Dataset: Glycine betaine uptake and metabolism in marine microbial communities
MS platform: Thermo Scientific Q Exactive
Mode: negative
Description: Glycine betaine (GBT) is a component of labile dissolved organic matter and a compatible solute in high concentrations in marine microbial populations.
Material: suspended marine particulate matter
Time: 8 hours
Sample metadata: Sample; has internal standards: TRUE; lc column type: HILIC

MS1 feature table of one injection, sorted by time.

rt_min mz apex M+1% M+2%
13.70 264.9001 1.2e5 - -
13.70 138.0188 1.0e5 - -
13.72 140.9646 3.5e5 - -
13.72 114.9351 2.0e5 - -
13.73 300.8943 1.3e5 - -
13.75 210.0591 2.3e5 - -
13.75 322.8627 2.0e5 - -
13.75 285.8784 1.4e5 - -
13.75 286.9228 1.3e5 - -
13.76 116.9333 1.2e5 - -
13.78 60.9734 1.8e5 - -
13.78 235.9045 1.8e5 - -
13.78 133.0397 1.3e5 - -
13.78 196.9352 1.1e5 - -
13.79 156.9423 6.2e5 - -
13.79 280.8978 1.2e5 - -
13.81 157.0511 5.6e5 - -
13.81 90.0086 2.6e5 - -
13.81 198.0781 2.4e5 - -
13.81 162.0665 2.1e5 - -
13.81 160.0508 2.1e5 - -
13.81 119.0240 1.9e5 - -
13.81 93.0082 1.8e5 - -
13.81 135.0555 1.7e5 - -
13.81 191.0933 8.4e4 - -
13.83 227.9751 2.3e5 - -
13.84 118.0400 5.0e5 - -
13.84 202.0730 2.0e5 - -
13.84 190.0728 1.5e5 - -
13.84 330.8717 1.4e5 - -
13.84 256.2364 1.3e5 - -
13.84 132.9833 1.0e5 - -
13.84 228.0888 9.0e4 - -
13.86 161.0460 1.2e5 - -
13.87 61.0042 2.3e5 - -
13.89 192.9096 2.1e5 - -
13.89 141.0006 1.0e5 - -
13.91 224.9062 2.7e5 - -
13.92 258.8822 2.3e5 - -
13.92 264.8995 2.0e5 - -
13.94 158.9338 3.7e5 - -
13.94 367.0361 2.3e5 - -
13.94 61.0047 2.1e5 - -
13.94 117.0185 1.1e5 - -
13.95 60.9567 3.4e5 - -
13.95 176.9319 1.6e5 - -
13.95 105.9348 1.4e5 - -
13.97 114.9352 2.2e5 - -
13.97 339.9040 1.9e5 - -
13.97 149.0083 1.7e5 - -
13.98 134.0350 5.8e5 - -
13.98 171.0668 5.6e5 - -
13.98 150.0665 5.3e5 - -
13.98 186.0780 5.0e5 - -
13.98 159.0668 4.6e5 - -
13.98 107.0240 4.3e5 - -
13.98 95.0240 4.3e5 - -
13.98 175.0618 4.3e5 - -
13.98 336.8592 4.1e5 - -
13.98 142.9722 3.9e5 - -
13.98 124.0506 3.8e5 - -
13.98 189.0775 3.4e5 - -
13.98 110.0349 2.9e5 - -
13.98 125.0346 2.6e5 - -
13.98 149.0461 2.5e5 - -
13.98 144.0558 2.5e5 - -
13.98 138.0663 2.4e5 - -
13.98 187.0619 2.4e5 - -
13.98 121.0396 2.3e5 - -
13.98 146.0714 2.2e5 - -
13.98 249.9702 1.5e5 - -
13.98 114.0185 1.4e5 - -
14.00 238.9447 4.7e5 - -
14.00 61.9913 1.5e5 - -
14.03 61.0271 4.2e5 - -
14.06 100.9590 4.5e5 - -
14.06 218.9049 3.9e5 - -
14.08 337.9063 4.4e5 - -
14.09 81.0446 6.3e5 - -
14.09 157.0511 5.6e5 - -
14.09 158.0074 3.2e5 - -
14.09 194.8756 2.4e5 - -
14.14 134.0349 6.0e5 - -
14.14 133.0510 5.6e5 - -
14.14 110.0349 4.6e5 - -
14.14 157.1226 4.4e5 - -
14.14 123.9010 3.7e5 - -
14.14 390.8629 2.9e5 - -
14.14 174.9367 2.4e5 - -
14.16 61.0270 4.3e5 - -
14.16 198.9185 4.2e5 - -
14.16 316.8612 4.2e5 - -
14.16 95.9510 4.0e5 - -
14.17 232.8743 4.8e5 - -
14.17 227.9747 4.5e5 - -
14.17 96.9079 4.1e5 - -
14.17 198.9269 3.2e5 - -
14.17 96.9340 2.6e5 - -
14.17 96.9825 2.4e5 - -
14.19 60.9667 4.1e5 - -
14.19 96.8698 3.7e5 - -
14.19 61.0359 3.0e5 - -
14.20 314.1442 1.7e5 - -
14.22 81.9520 4.9e5 - -
14.22 88.0028 3.2e5 - -
14.22 117.0183 2.8e5 - -
14.22 112.9844 2.5e5 - -
14.22 213.0730 2.5e5 - -
14.25 216.8967 4.7e5 - -
14.25 138.0663 2.8e5 - -
14.30 136.9391 5.0e5 - -
14.30 339.9043 2.1e5 - -
14.30 316.8612 1.5e5 - -
14.33 114.9352 2.6e5 - -
14.35 118.0400 4.8e5 - -
14.35 125.8988 1.5e5 - -
14.37 68.0130 5.9e5 - -
14.37 130.0400 5.1e5 - -
14.37 134.0350 5.0e5 - -
14.37 114.0185 1.7e5 - -
14.40 227.9765 2.4e5 - -
14.40 172.0622 1.7e5 - -
14.40 97.0396 1.6e5 - -
14.43 196.8850 2.2e5 - -
14.43 61.0055 1.7e5 - -
14.45 450.7919 2.7e5 - -
14.45 434.8133 2.4e5 - -
14.48 336.8590 6.0e5 - -
14.48 456.8089 2.2e5 - -
14.48 210.0591 1.3e5 - -
14.48 434.8279 1.3e5 - -
14.49 171.0668 6.1e5 - -
14.49 131.0353 5.5e5 - -
14.49 175.0618 4.7e5 - -
14.49 133.0509 4.6e5 - -
14.49 108.0192 3.6e5 - -
14.49 189.0776 3.1e5 - -
14.49 103.9978 2.5e5 - -
14.49 177.0775 2.0e5 - -
14.49 125.0346 2.0e5 - -
14.49 144.0558 1.7e5 - -
14.49 111.0188 1.5e5 - -
14.51 87.0076 2.2e5 - -
14.53 92.0494 8.6e4 - -
14.54 101.0233 1.9e5 - -
14.54 358.8413 1.2e5 - -
14.54 85.0284 1.1e5 - -
14.54 374.8054 8.1e4 - -
14.56 96.9686 5.3e5 - -
14.56 116.9334 1.4e5 - -
14.57 238.8913 2.2e5 - -
14.57 396.7879 1.1e5 - -
14.59 191.0192 2.3e5 - -
14.59 149.0083 2.0e5 - -
14.61 60.8695 5.7e5 - -
14.61 60.9570 1.8e5 - -
14.61 238.8788 1.8e5 - -
14.61 133.0133 7.5e4 - -
14.62 254.8565 2.0e5 - -
14.62 227.9761 1.7e5 - -
14.62 114.9350 1.5e5 - -
14.64 131.0354 6.0e5 - -
14.64 157.0511 3.9e5 - -
14.64 144.0558 1.7e5 - -
14.64 256.2363 1.4e5 - -
14.66 190.0731 1.6e5 - -
14.67 61.9982 2.0e5 - -
14.67 63.9995 1.5e5 - -
14.67 300.8666 1.2e5 - -
14.69 213.0736 1.6e5 - -
14.69 348.8696 8.1e4 - -
14.70 158.9338 4.7e5 - -
14.70 260.8736 2.5e5 - -
14.70 294.8492 1.6e5 - -
14.72 227.9722 2.1e5 - -
14.72 166.0536 1.3e5 - -
14.73 176.9319 2.3e5 - -
14.73 258.8821 2.1e5 - -
14.73 175.0242 1.6e5 - -
14.73 129.0547 1.3e5 - -
14.75 282.8970 1.3e5 - -
14.80 192.9097 3.1e5 - -
14.80 146.0239 9.1e4 - -
14.85 61.0270 3.2e5 - -
14.85 224.9062 2.8e5 - -
14.86 150.0664 6.1e5 - -
14.86 122.0349 6.1e5 - -
14.86 171.0668 5.7e5 - -
14.86 131.0353 5.6e5 - -
14.86 130.0400 5.0e5 - -
14.86 162.0665 4.3e5 - -
14.86 107.0241 4.2e5 - -
14.86 189.0775 4.2e5 - -
14.86 149.0460 3.3e5 - -
14.86 187.0619 3.1e5 - -
14.86 177.0775 3.0e5 - -
14.86 99.0188 2.8e5 - -
14.86 172.0622 2.8e5 - -
14.86 198.0781 2.2e5 - -
14.86 173.0826 2.2e5 - -
14.86 144.0557 2.0e5 - -
14.86 90.0086 2.0e5 - -
14.86 141.0006 1.7e5 - -
14.86 72.0079 1.1e5 - -
14.90 114.9351 1.7e5 - -
14.90 60.9774 1.3e5 - -
14.91 98.9657 2.4e5 - -
14.91 128.0341 9.5e4 - -
14.93 115.0753 3.1e5 - -
14.93 61.9983 1.8e5 - -
14.93 324.8540 1.4e5 - -
14.94 117.0183 2.2e5 - -
14.94 242.9042 1.5e5 - -
14.94 112.9981 1.4e5 - -
14.96 96.9687 5.5e5 - -
14.96 129.0911 1.4e5 - -
14.97 118.0400 5.0e5 - -
14.97 136.0506 4.9e5 - -
14.97 82.0398 3.5e5 - -
14.97 86.0236 3.1e5 - -
14.97 110.0348 3.0e5 - -
14.97 108.0192 2.9e5 - -
14.97 111.0553 2.6e5 - -
14.97 125.0345 2.0e5 - -
14.97 146.0714 1.9e5 - -
14.97 97.0396 1.9e5 - -
14.97 96.0080 1.5e5 - -
14.97 293.1765 9.3e4 - -
14.99 163.0617 6.2e5 - -
14.99 148.0507 6.1e5 - -
14.99 122.0349 6.1e5 - -
14.99 92.0242 6.0e5 - -
14.99 68.0130 5.7e5 - -
14.99 105.0446 5.7e5 - -
14.99 157.0511 5.6e5 - -
14.99 120.0557 5.4e5 - -
14.99 171.0669 5.4e5 - -
14.99 159.0668 5.1e5 - -
14.99 134.0350 5.0e5 - -
14.99 121.0509 4.8e5 - -
14.99 82.0286 4.4e5 - -
14.99 133.0509 4.3e5 - -
14.99 150.0664 4.3e5 - -
14.99 175.0618 3.9e5 - -
14.99 186.0779 3.8e5 - -
14.99 61.0022 3.5e5 - -
14.99 189.0776 3.1e5 - -
14.99 198.0781 2.9e5 - -
14.99 95.0239 2.8e5 - -
14.99 124.0506 2.6e5 - -
14.99 121.0397 2.6e5 - -
14.99 144.0558 2.4e5 - -
14.99 65.9972 2.2e5 - -
14.99 202.0731 2.1e5 - -
14.99 74.0235 1.9e5 - -
14.99 173.0825 1.8e5 - -
14.99 116.0244 1.8e5 - -
14.99 210.0591 1.5e5 - -
14.99 137.0347 1.4e5 - -
14.99 119.0604 1.3e5 - -
15.01 92.0494 1.5e5 - -
15.01 171.1383 1.3e5 - -
15.04 364.8466 1.1e5 - -
15.06 240.8707 1.2e5 - -
15.09 112.9845 1.6e5 - -
15.10 61.9980 2.1e5 - -
15.10 117.9277 1.1e5 - -
15.14 60.9565 3.0e5 - -
15.15 114.9350 1.8e5 - -
15.15 282.8969 1.3e5 - -
15.19 120.9712 1.0e5 - -
15.22 227.9716 2.1e5 - -
15.22 346.8776 1.3e5 - -
15.22 162.0665 1.1e5 - -
15.25 60.9669 2.3e5 - -
15.26 280.8978 1.3e5 - -
15.28 394.8515 1.2e5 - -
15.30 114.9350 1.3e5 - -
15.31 312.9022 1.8e5 - -
15.31 129.0546 1.1e5 - -
15.33 110.0349 2.1e5 - -
15.33 107.0240 2.0e5 - -
15.33 99.0189 1.3e5 - -
15.34 68.0130 4.1e5 - -
15.34 111.0553 2.4e5 - -
15.34 124.0506 2.1e5 - -
15.34 114.0186 1.4e5 - -
15.34 96.0080 9.8e4 - -
15.36 264.8996 2.4e5 - -
15.36 166.0536 2.1e5 - -
15.36 120.9713 1.2e5 - -
15.36 296.8829 1.2e5 - -
15.38 288.8869 2.2e5 - -
15.38 138.0187 1.2e5 - -
15.39 294.9038 1.4e5 - -
15.39 117.9276 9.9e4 - -
15.42 189.0775 2.1e5 - -
15.42 125.8990 1.7e5 - -
15.42 238.9485 1.2e5 - -
15.42 80.9156 8.8e4 - -
15.44 61.0039 2.1e5 - -
15.44 99.0188 1.2e5 - -
15.46 114.9349 1.5e5 - -
15.46 242.9043 1.2e5 - -
15.47 60.9786 1.9e5 - -
15.49 103.0025 1.2e5 - -
15.52 201.0777 1.3e5 - -
15.54 177.0775 1.8e5 - -
15.54 96.0080 1.1e5 - -
15.54 199.1698 1.0e5 - -
15.54 176.9321 1.0e5 - -
15.55 148.0507 4.6e5 - -
15.55 108.0192 2.3e5 - -
15.55 334.8964 8.4e4 - -
15.57 131.0354 5.2e5 - -
15.57 122.0349 3.9e5 - -
15.57 80.0106 1.7e5 - -
15.57 111.0189 1.5e5 - -
15.57 141.0005 1.1e5 - -
15.58 102.0548 1.2e5 - -
15.61 125.0346 1.5e5 - -
15.63 163.0618 5.2e5 - -
15.63 136.0507 5.0e5 - -
15.63 133.0510 3.1e5 - -
15.63 175.0619 2.7e5 - -
15.63 124.0506 2.2e5 - -
15.63 198.0781 1.9e5 - -
15.63 74.0235 1.8e5 - -
15.63 161.0460 1.5e5 - -
15.63 216.0888 1.2e5 - -
15.63 252.8924 1.1e5 - -
15.63 132.9834 1.1e5 - -
15.65 61.0015 5.5e5 - -
15.66 187.0619 1.4e5 - -
15.66 72.0079 1.2e5 - -
15.68 61.0270 3.9e5 - -
15.68 138.0663 2.0e5 - -
15.68 114.0186 1.9e5 - -
15.69 280.8979 1.3e5 - -
15.71 196.9352 1.2e5 - -
15.71 322.8627 1.1e5 - -
15.71 294.8775 1.1e5 - -
15.72 134.0350 4.3e5 - -
15.72 130.0401 3.7e5 - -
15.72 171.0668 3.6e5 - -
15.72 118.0400 3.6e5 - -
15.72 121.0397 1.9e5 - -
15.72 249.9703 1.7e5 - -
15.72 144.0558 1.5e5 - -
15.74 350.8684 1.3e5 - -
15.74 388.8346 9.2e4 - -
15.76 327.8636 1.5e5 - -
15.77 60.9669 3.0e5 - -
15.79 61.0169 3.5e5 - -
15.83 89.0232 1.3e5 - -
15.85 394.8511 2.1e5 - -
15.85 253.9028 1.3e5 - -
15.87 156.9423 5.9e5 - -
15.87 227.9736 1.6e5 - -
15.88 300.8944 1.7e5 - -
15.88 330.8717 1.7e5 - -
15.88 190.9183 1.0e5 - -
15.91 238.9485 1.6e5 - -
15.91 80.9156 1.1e5 - -
15.93 92.0243 4.8e5 - -
15.93 111.0553 1.5e5 - -
15.93 190.0729 1.3e5 - -
15.93 116.9333 1.0e5 - -
15.93 129.0911 8.8e4 - -
15.95 286.8890 1.0e5 - -
15.96 165.0186 3.3e5 - -
15.96 171.1384 1.5e5 - -
15.96 192.9098 8.6e4 - -
15.96 388.8343 8.6e4 - -
15.98 324.8549 1.3e5 - -
15.98 125.8989 9.7e4 - -
15.99 256.8906 2.3e5 - -
16.01 238.9486 1.5e5 - -
16.02 60.9670 2.6e5 - -
16.02 288.8871 2.0e5 - -
16.02 114.9350 1.5e5 - -
16.04 60.9782 2.3e5 - -
16.06 60.9666 2.4e5 - -
16.06 350.8681 1.5e5 - -
16.06 132.9834 1.2e5 - -
16.06 88.0028 1.0e5 - -
16.06 267.9087 7.5e4 - -
16.07 252.8923 1.4e5 - -
16.07 112.9846 1.3e5 - -
16.07 314.8813 9.0e4 - -
16.10 129.0548 9.0e4 - -
16.12 339.8710 1.1e5 - -
16.14 138.0663 1.6e5 - -
16.14 114.0185 1.4e5 - -
16.14 121.0397 1.2e5 - -
16.14 199.1699 1.1e5 - -
16.15 130.0401 2.9e5 - -
16.15 173.0824 1.5e5 - -
16.15 92.0494 1.2e5 - -
16.15 117.9276 9.3e4 - -
